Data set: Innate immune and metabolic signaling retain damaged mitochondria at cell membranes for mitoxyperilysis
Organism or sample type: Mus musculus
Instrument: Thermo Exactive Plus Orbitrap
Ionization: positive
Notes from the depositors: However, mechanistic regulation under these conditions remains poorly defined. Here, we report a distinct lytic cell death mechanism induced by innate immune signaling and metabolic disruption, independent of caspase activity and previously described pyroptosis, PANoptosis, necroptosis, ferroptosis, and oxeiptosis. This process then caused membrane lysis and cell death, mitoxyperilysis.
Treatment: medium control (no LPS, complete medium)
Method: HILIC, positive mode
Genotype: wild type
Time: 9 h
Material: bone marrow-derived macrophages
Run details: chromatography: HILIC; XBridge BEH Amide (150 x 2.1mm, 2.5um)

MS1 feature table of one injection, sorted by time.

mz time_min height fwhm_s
562.1964 21.65 2.9e5 10
129.1021 21.65 2.2e5 22
329.1922 21.70 2.4e5 17
382.1811 21.74 4.7e5 10
301.1863 21.78 3.9e5 17
146.1651 21.86 1.3e6 77
203.2229 21.86 1.2e6 12
204.0865 21.86 9.2e5 10
129.1386 21.86 4.0e5 20
222.0970 21.86 3.0e5 7
293.1700 21.86 2.9e5 10
186.0758 21.86 2.7e5 12
272.1711 21.90 1.3e6 12
870.3056 21.90 3.3e5 7
244.1651 21.98 3.0e6 12
544.2346 21.98 8.1e5 10
298.0960 21.98 4.2e5 24
158.1288 21.98 2.4e5 29
250.0929 22.02 6.6e5 34
136.0617 22.02 5.3e5 332
396.1967 22.02 4.9e5 10
478.7846 22.02 3.8e5 12
704.3680 22.02 2.6e5 12
205.1544 22.06 4.9e5 29
629.8026 22.10 5.1e5 10
845.9613 22.10 4.3e5 15
769.1485 22.10 3.3e5 10
469.2020 22.14 7.9e5 10
491.1841 22.14 7.0e5 10
846.0610 22.14 5.1e5 10
845.8612 22.14 3.2e5 10
769.3297 22.14 2.3e5 10
357.2486 22.18 1.0e6 12
309.1648 22.18 9.2e5 27
179.1283 22.18 2.6e5 10
142.9480 22.22 5.7e5 24
164.9298 22.22 3.4e5 19
128.9534 22.22 2.7e5 14
183.1102 22.26 7.3e5 12
531.2879 22.26 5.1e5 14
